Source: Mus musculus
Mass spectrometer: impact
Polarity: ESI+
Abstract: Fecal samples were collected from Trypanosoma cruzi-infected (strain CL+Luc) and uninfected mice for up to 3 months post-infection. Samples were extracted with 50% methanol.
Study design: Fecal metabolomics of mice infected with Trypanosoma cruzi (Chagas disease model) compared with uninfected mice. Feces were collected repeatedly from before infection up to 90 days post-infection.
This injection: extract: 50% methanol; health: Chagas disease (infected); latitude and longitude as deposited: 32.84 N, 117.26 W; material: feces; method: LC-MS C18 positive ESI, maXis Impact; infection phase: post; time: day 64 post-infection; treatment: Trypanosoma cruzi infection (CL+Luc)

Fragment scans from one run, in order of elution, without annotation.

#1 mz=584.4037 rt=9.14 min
| m/z (Th) | Int. |
| ---: | ---: |
| 117.096 | 0.731 |
| 175.137 | 0.506 |
| 299.142 | 0.359 |
| 313.202 | 0.403 |
| 389.253 | 0.849 |
| 447.294 | 1.000 |
| 490.314 | 0.393 |
| 505.337 | 0.772 |
| 563.384 | 0.348 |
| 582.371 | 0.436 |

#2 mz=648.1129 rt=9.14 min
| m/z (Th) | Int. |
| ---: | ---: |
| 89.066 | 0.328 |
| 99.085 | 0.382 |
| 117.096 | 1.000 |
| 133.091 | 0.640 |
| 175.136 | 0.498 |
| 177.118 | 0.326 |
| 565.358 | 0.327 |
| 644.759 | 0.380 |
| 645.093 | 0.675 |
| 645.427 | 0.348 |

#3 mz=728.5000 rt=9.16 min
| m/z (Th) | Int. |
| ---: | ---: |
| 117.096 | 0.063 |
| 175.138 | 0.061 |
| 186.128 | 0.034 |
| 389.253 | 0.079 |
| 447.296 | 0.101 |
| 505.336 | 0.086 |
| 563.378 | 0.076 |
| 621.419 | 0.056 |
| 679.461 | 0.054 |
| 728.500 | 1.000 |

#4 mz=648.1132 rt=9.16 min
| m/z (Th) | Int. |
| ---: | ---: |
| 89.065 | 0.627 |
| 115.081 | 0.653 |
| 117.098 | 1.000 |
| 133.090 | 0.740 |
| 157.128 | 0.575 |
| 175.138 | 0.846 |
| 177.116 | 0.561 |
| 389.255 | 0.573 |
| 447.297 | 0.720 |
| 505.336 | 0.606 |

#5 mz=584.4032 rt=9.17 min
| m/z (Th) | Int. |
| ---: | ---: |
| 117.095 | 0.561 |
| 133.091 | 0.366 |
| 389.253 | 0.398 |
| 447.293 | 1.000 |
| 505.333 | 0.464 |
| 563.376 | 0.474 |
| 581.050 | 0.577 |
| 581.383 | 0.538 |
| 581.715 | 0.341 |
| 582.368 | 0.542 |

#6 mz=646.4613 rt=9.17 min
| m/z (Th) | Int. |
| ---: | ---: |
| 89.065 | 0.443 |
| 117.096 | 1.000 |
| 133.091 | 0.821 |
| 175.136 | 0.913 |
| 177.116 | 0.643 |
| 389.252 | 0.545 |
| 447.293 | 0.581 |
| 505.335 | 0.674 |
| 563.375 | 0.557 |
| 644.753 | 0.510 |

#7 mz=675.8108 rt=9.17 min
| m/z (Th) | Int. |
| ---: | ---: |
| 117.096 | 0.253 |
| 175.139 | 0.211 |
| 389.253 | 0.235 |
| 447.293 | 0.299 |
| 505.335 | 0.249 |
| 563.378 | 0.182 |
| 621.416 | 0.174 |
| 673.437 | 0.721 |
| 673.769 | 1.000 |
| 674.107 | 0.597 |

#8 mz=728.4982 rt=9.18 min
| m/z (Th) | Int. |
| ---: | ---: |
| 117.096 | 0.086 |
| 157.127 | 0.031 |
| 175.137 | 0.054 |
| 389.253 | 0.068 |
| 447.294 | 0.101 |
| 505.334 | 0.082 |
| 563.378 | 0.068 |
| 621.419 | 0.059 |
| 679.459 | 0.042 |
| 728.499 | 1.000 |

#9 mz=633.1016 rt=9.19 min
| m/z (Th) | Int. |
| ---: | ---: |
| 99.086 | 0.435 |
| 117.097 | 1.000 |
| 133.089 | 0.527 |
| 157.127 | 0.556 |
| 175.136 | 0.740 |
| 177.118 | 0.495 |
| 389.250 | 0.488 |
| 447.290 | 0.593 |
| 505.333 | 0.526 |
| 630.081 | 0.626 |

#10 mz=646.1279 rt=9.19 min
| m/z (Th) | Int. |
| ---: | ---: |
| 117.096 | 1.000 |
| 133.090 | 0.725 |
| 175.137 | 0.853 |
| 389.253 | 0.968 |
| 447.294 | 0.998 |
| 505.338 | 0.838 |
| 563.380 | 0.688 |
| 621.416 | 0.542 |
| 644.084 | 0.606 |
| 644.421 | 0.592 |

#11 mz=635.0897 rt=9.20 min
| m/z (Th) | Int. |
| ---: | ---: |
| 117.096 | 0.111 |
| 175.138 | 0.095 |
| 389.253 | 0.079 |
| 447.290 | 0.103 |
| 505.333 | 0.068 |
| 563.373 | 0.060 |
| 631.909 | 0.065 |
| 632.160 | 0.109 |
| 632.412 | 0.076 |
| 635.088 | 1.000 |

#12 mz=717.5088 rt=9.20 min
| m/z (Th) | Int. |
| ---: | ---: |
| 115.081 | 0.482 |
| 117.097 | 1.000 |
| 175.138 | 0.634 |
| 233.180 | 0.402 |
| 389.254 | 0.480 |
| 447.295 | 0.614 |
| 505.336 | 0.477 |
| 563.383 | 0.397 |
| 713.807 | 0.525 |
| 714.142 | 0.448 |

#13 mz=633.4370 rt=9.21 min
| m/z (Th) | Int. |
| ---: | ---: |
| 87.051 | 0.350 |
| 117.095 | 1.000 |
| 133.091 | 0.496 |
| 175.137 | 0.598 |
| 349.186 | 0.360 |
| 389.252 | 0.680 |
| 447.289 | 0.601 |
| 505.332 | 0.642 |
| 563.375 | 0.517 |
| 631.906 | 0.389 |

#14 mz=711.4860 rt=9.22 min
| m/z (Th) | Int. |
| ---: | ---: |
| 99.086 | 0.552 |
| 115.080 | 0.507 |
| 117.095 | 0.897 |
| 133.091 | 0.944 |
| 157.126 | 0.520 |
| 175.137 | 1.000 |
| 177.115 | 0.592 |
| 233.178 | 0.441 |
| 708.127 | 0.677 |
| 708.461 | 0.875 |

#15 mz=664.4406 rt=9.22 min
| m/z (Th) | Int. |
| ---: | ---: |
| 87.050 | 0.104 |
| 117.097 | 0.146 |
| 175.137 | 0.090 |
| 389.252 | 0.077 |
| 447.296 | 0.131 |
| 505.335 | 0.108 |
| 563.375 | 0.083 |
| 611.358 | 0.070 |
| 621.418 | 0.087 |
| 664.439 | 1.000 |

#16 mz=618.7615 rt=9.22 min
| m/z (Th) | Int. |
| ---: | ---: |
| 99.086 | 0.448 |
| 117.096 | 0.941 |
| 133.090 | 0.688 |
| 175.137 | 0.793 |
| 233.180 | 0.378 |
| 389.254 | 0.670 |
| 447.294 | 1.000 |
| 449.275 | 0.400 |
| 505.337 | 0.653 |
| 563.372 | 0.488 |

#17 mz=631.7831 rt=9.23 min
| m/z (Th) | Int. |
| ---: | ---: |
| 117.096 | 0.927 |
| 175.138 | 0.801 |
| 389.250 | 0.913 |
| 447.293 | 1.000 |
| 505.334 | 0.933 |
| 563.375 | 0.781 |
| 621.418 | 0.636 |
| 629.417 | 0.610 |
| 629.746 | 0.712 |
| 630.084 | 0.575 |

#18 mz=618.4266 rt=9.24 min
| m/z (Th) | Int. |
| ---: | ---: |
| 117.096 | 1.000 |
| 133.090 | 0.531 |
| 175.137 | 0.613 |
| 313.201 | 0.425 |
| 363.201 | 0.398 |
| 389.253 | 0.809 |
| 447.294 | 0.923 |
| 505.335 | 0.595 |
| 563.377 | 0.599 |
| 595.369 | 0.417 |

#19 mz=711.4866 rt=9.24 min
| m/z (Th) | Int. |
| ---: | ---: |
| 99.085 | 0.456 |
| 117.097 | 1.000 |
| 133.091 | 0.611 |
| 157.127 | 0.448 |
| 175.137 | 0.545 |
| 177.116 | 0.349 |
| 233.180 | 0.348 |
| 707.794 | 0.427 |
| 708.128 | 0.536 |
| 708.467 | 0.547 |

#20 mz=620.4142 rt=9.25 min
| m/z (Th) | Int. |
| ---: | ---: |
| 117.096 | 0.087 |
| 133.090 | 0.048 |
| 175.138 | 0.055 |
| 331.214 | 0.054 |
| 363.201 | 0.048 |
| 389.254 | 0.105 |
| 447.295 | 0.131 |
| 505.335 | 0.098 |
| 563.378 | 0.065 |
| 620.413 | 1.000 |

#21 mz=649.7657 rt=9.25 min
| m/z (Th) | Int. |
| ---: | ---: |
| 117.096 | 0.083 |
| 175.137 | 0.099 |
| 389.255 | 0.121 |
| 393.211 | 0.071 |
| 447.294 | 0.132 |
| 469.289 | 0.082 |
| 505.336 | 0.127 |
| 563.377 | 0.112 |
| 621.414 | 0.085 |
| 649.764 | 1.000 |

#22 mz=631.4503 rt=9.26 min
| m/z (Th) | Int. |
| ---: | ---: |
| 117.096 | 0.498 |
| 175.136 | 0.460 |
| 349.186 | 0.294 |
| 389.250 | 0.446 |
| 447.291 | 0.702 |
| 505.331 | 0.536 |
| 563.376 | 0.390 |
| 621.417 | 0.354 |
| 629.409 | 0.949 |
| 629.744 | 1.000 |

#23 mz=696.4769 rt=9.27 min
| m/z (Th) | Int. |
| ---: | ---: |
| 89.065 | 0.641 |
| 99.086 | 0.417 |
| 117.096 | 1.000 |
| 133.091 | 0.660 |
| 144.081 | 0.343 |
| 157.128 | 0.367 |
| 175.137 | 0.774 |
| 177.118 | 0.418 |
| 447.294 | 0.345 |
| 693.450 | 0.363 |

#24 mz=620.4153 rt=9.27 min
| m/z (Th) | Int. |
| ---: | ---: |
| 117.097 | 0.093 |
| 133.091 | 0.070 |
| 175.137 | 0.075 |
| 389.254 | 0.124 |
| 421.245 | 0.060 |
| 425.267 | 0.056 |
| 447.295 | 0.157 |
| 505.339 | 0.119 |
| 563.379 | 0.093 |
| 620.412 | 1.000 |

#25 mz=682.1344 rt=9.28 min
| m/z (Th) | Int. |
| ---: | ---: |
| 89.065 | 0.378 |
| 117.096 | 1.000 |
| 133.091 | 0.713 |
| 175.138 | 0.713 |
| 177.117 | 0.447 |
| 477.304 | 0.384 |
| 651.429 | 0.404 |
| 678.779 | 0.499 |
| 679.115 | 0.624 |
| 679.448 | 0.814 |

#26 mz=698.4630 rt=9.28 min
| m/z (Th) | Int. |
| ---: | ---: |
| 89.065 | 0.052 |
| 99.087 | 0.063 |
| 115.081 | 0.049 |
| 117.096 | 0.102 |
| 133.091 | 0.099 |
| 175.137 | 0.068 |
| 177.116 | 0.056 |
| 447.292 | 0.058 |
| 505.334 | 0.047 |
| 698.462 | 1.000 |

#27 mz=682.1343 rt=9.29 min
| m/z (Th) | Int. |
| ---: | ---: |
| 87.049 | 0.441 |
| 89.065 | 0.537 |
| 99.086 | 0.541 |
| 115.080 | 0.604 |
| 117.095 | 1.000 |
| 133.091 | 0.809 |
| 175.137 | 0.917 |
| 177.117 | 0.622 |
| 679.110 | 0.569 |
| 679.445 | 0.680 |

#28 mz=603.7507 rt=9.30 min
| m/z (Th) | Int. |
| ---: | ---: |
| 117.096 | 0.852 |
| 133.090 | 0.382 |
| 175.138 | 0.712 |
| 313.204 | 0.419 |
| 377.216 | 0.393 |
| 389.254 | 1.000 |
| 447.293 | 0.946 |
| 505.337 | 0.844 |
| 551.342 | 0.400 |
| 563.378 | 0.546 |

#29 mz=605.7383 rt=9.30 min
| m/z (Th) | Int. |
| ---: | ---: |
| 117.096 | 0.074 |
| 331.209 | 0.056 |
| 389.254 | 0.118 |
| 447.293 | 0.117 |
| 490.318 | 0.048 |
| 505.334 | 0.095 |
| 551.343 | 0.044 |
| 563.377 | 0.076 |
| 603.411 | 0.044 |
| 605.738 | 1.000 |

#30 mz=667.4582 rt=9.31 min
| m/z (Th) | Int. |
| ---: | ---: |
| 87.050 | 0.638 |
| 115.079 | 0.405 |
| 117.096 | 1.000 |
| 133.091 | 0.762 |
| 157.127 | 0.418 |
| 175.137 | 0.616 |
| 233.178 | 0.370 |
| 664.106 | 0.497 |
| 664.435 | 0.676 |
| 664.774 | 0.649 |
